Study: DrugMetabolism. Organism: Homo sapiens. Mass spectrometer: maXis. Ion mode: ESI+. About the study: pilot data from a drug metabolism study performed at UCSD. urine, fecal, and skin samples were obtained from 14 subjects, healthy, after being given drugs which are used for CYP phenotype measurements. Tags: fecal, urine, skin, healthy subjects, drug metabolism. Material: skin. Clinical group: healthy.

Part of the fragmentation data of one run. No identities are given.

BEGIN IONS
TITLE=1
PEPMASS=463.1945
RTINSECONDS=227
155.1064 2
179.0299 2
237.1067 1
249.1821 1
261.1033 2
263.0916 2
265.1386 2
275.2207 2
281.2690 2
282.0829 1
289.1375 1
291.1208 1
293.1454 1
303.1599 1
307.1577 2
329.0834 1
330.6652 2
335.1426 1
340.7049 1
345.1829 1
346.1714 2
347.1079 4
357.1717 1
358.1782 1
367.1726 2
374.2137 2
402.2661 1
446.2571 1
447.2659 1
460.2187 3
460.2832 1
460.3554 1
461.2547 9
461.2846 9
461.3275 2
463.1949 100
END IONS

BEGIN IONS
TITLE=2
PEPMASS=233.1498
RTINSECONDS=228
90.9430 26
105.0290 20
139.1183 18
154.0864 13
157.0667 20
159.1148 18
180.9962 21
187.0682 17
210.0953 20
216.0274 17
218.0723 17
233.1500 100
END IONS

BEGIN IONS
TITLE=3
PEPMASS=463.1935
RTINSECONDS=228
143.1029 2
145.1029 2
149.0655 3
149.0954 3
197.1143 2
207.1090 3
219.1356 3
225.0415 2
227.1526 2
233.0779 4
243.0874 2
245.1496 2
265.0993 2
277.1754 2
280.2979 2
305.1720 2
307.1157 2
310.1585 3
319.1980 3
321.1280 3
321.1701 3
322.6829 2
327.2032 2
343.1648 2
347.1050 3
360.1567 2
371.2036 2
443.2554 2
443.2940 2
445.2582 2
447.6723 2
460.3361 4
461.2529 9
461.2853 10
461.3936 2
463.1934 100
END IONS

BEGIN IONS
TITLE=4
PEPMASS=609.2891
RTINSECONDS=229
171.1162 5
185.1295 5
191.1025 8
265.1405 6
267.1567 7
283.0110 5
293.2044 6
294.1679 5
295.1532 5
297.2452 6
307.1506 9
329.1262 5
337.1057 17
341.1943 5
359.2115 5
365.0818 5
365.1343 48
365.1887 5
367.1570 6
369.2242 5
382.1806 5
383.1915 5
393.1978 5
407.1968 5
423.1986 8
435.1875 5
469.2487 5
530.2888 5
549.2162 7
605.3232 6
605.4576 5
606.3121 6
607.3004 21
607.3436 21
607.3790 13
609.2881 100
END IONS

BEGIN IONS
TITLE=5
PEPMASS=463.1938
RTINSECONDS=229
83.0435 5
133.0978 5
139.0717 4
163.1076 4
171.1120 4
173.0975 5
192.0702 4
202.0873 5
219.1369 5
219.1801 4
233.0815 9
242.9907 5
243.0919 4
249.1433 5
253.1519 4
260.0544 5
263.1303 4
267.1550 7
284.1395 4
290.1990 4
291.1676 5
293.1758 4
299.2371 6
309.1368 5
315.1982 4
321.1820 4
322.2006 4
347.1196 7
375.2112 4
403.1671 4
448.3228 4
460.2162 6
460.2430 5
460.3359 4
461.2401 23
463.1973 100
END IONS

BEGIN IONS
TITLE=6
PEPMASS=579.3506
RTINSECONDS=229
199.1320 5
227.1183 4
261.1127 4
263.1347 4
263.1617 4
265.1483 4
267.1537 5
293.1770 6
333.2045 9
335.1801 7
335.2150 4
337.1051 36
338.1142 10
351.1783 4
363.2251 5
365.1417 4
366.1322 5
371.2160 4
381.2368 4
389.0910 4
395.1975 9
401.1994 5
409.2250 5
415.2287 5
419.2469 6
435.2415 4
437.2456 4
463.2691 7
504.5433 4
519.2952 10
521.3149 6
521.3533 5
543.3141 5
561.3452 8
577.3322 66
579.3497 100
END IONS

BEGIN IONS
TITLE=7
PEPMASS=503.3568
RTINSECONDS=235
83.0823 2
89.0583 2
97.0617 2
109.0982 3
123.0802 3
125.0603 2
125.0954 3
149.1300 3
163.0917 3
163.1068 4
189.0541 3
201.1593 3
207.1402 3
225.0853 3
233.0826 3
259.0927 3
261.1108 3
273.1209 3
275.1651 3
281.1602 3
309.1765 4
321.1280 3
329.0232 2
345.2072 2
348.1135 2
358.2355 3
372.1817 2
406.1775 2
428.3355 3
461.2964 3
473.2826 2
485.3499 4
500.8053 3
501.2821 16
501.3275 9
503.3536 100
END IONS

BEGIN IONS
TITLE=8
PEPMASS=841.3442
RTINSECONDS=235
150.1180 2
173.1266 3
251.1346 3
272.1367 2
279.1722 3
281.1529 3
292.9961 2
313.7757 2
337.1134 2
358.2162 4
365.1922 2
421.1499 2
421.1985 2
425.2260 3
484.2952 2
491.6682 2
503.2967 2
521.2936 2
523.2965 2
559.3071 2
601.2674 3
613.2913 2
637.3871 2
661.2924 3
721.2577 2
721.3090 7
722.3081 3
749.2954 3
763.4361 2
781.3177 17
782.3356 5
783.3184 5
837.4356 5
838.4486 4
839.4406 4
841.3478 100
END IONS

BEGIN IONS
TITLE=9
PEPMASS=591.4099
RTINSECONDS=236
143.1050 6
171.0969 11
189.1160 6
227.1290 17
228.1325 8
229.1340 5
245.1479 7
247.1292 4
261.1146 6
261.1444 5
279.1541 23
337.1066 15
349.1891 6
351.2117 7
369.2242 14
377.1932 13
379.2077 6
387.1708 7
387.2395 16
388.2340 5
390.1897 5
401.2218 5
412.2325 5
415.2313 11
435.2382 5
539.3208 6
555.2982 5
557.3314 13
571.3315 9
572.3271 5
575.3482 7
588.2806 5
588.3282 6
589.3340 19
589.4020 29
591.4042 100
END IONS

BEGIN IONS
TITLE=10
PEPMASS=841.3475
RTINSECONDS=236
81.0298 1
181.0857 1
195.1000 2
195.1202 2
221.1298 2
223.1040 2
275.1372 1
279.1810 2
297.1809 1
339.1985 2
361.2178 1
367.1442 1
377.2256 1
389.1863 1
399.2159 2
501.2229 1
541.2375 2
595.3355 2
601.2583 3
635.3387 1
661.2919 3
720.9299 2
721.3013 8
722.3095 3
723.0006 1
723.3165 2
781.3279 23
782.3250 6
783.3202 2
827.0411 1
837.4051 3
837.5245 2
838.4153 1
839.3491 2
839.4644 2
841.3466 100
END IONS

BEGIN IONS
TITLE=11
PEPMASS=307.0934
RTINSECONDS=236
78.0083 3
79.0469 2
95.0827 3
97.0955 7
151.1142 3
153.0903 4
159.1058 4
167.0628 3
167.1067 2
171.0958 4
184.0901 2
204.0644 3
205.1194 3
212.1037 3
217.0725 5
221.1086 7
227.0552 3
227.1293 3
228.1040 3
230.0888 2
235.0845 4
235.1245 2
242.0960 3
245.0637 16
245.1022 3
263.0806 27
276.8724 2
283.0748 3
287.1176 3
288.1384 3
289.1869 4
291.1879 3
293.2081 3
296.1318 3
305.1562 8
307.0936 100
END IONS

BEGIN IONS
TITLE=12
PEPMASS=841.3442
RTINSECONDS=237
197.1336 1
207.1278 1
227.1342 1
265.0693 1
280.1810 2
337.2261 1
339.1869 2
366.2014 1
421.1965 2
463.2568 1
476.2791 1
481.2154 2
483.2869 1
518.2311 1
523.2623 1
531.2681 2
533.2785 1
541.2548 1
565.3742 1
579.3672 1
625.3691 1
661.2812 3
662.2865 1
721.3015 7
722.3115 1
722.3550 1
764.0306 2
781.3271 18
782.3176 6
783.3062 2
806.4344 1
837.4179 2
837.4551 2
838.4219 2
839.4437 2
841.3448 100
END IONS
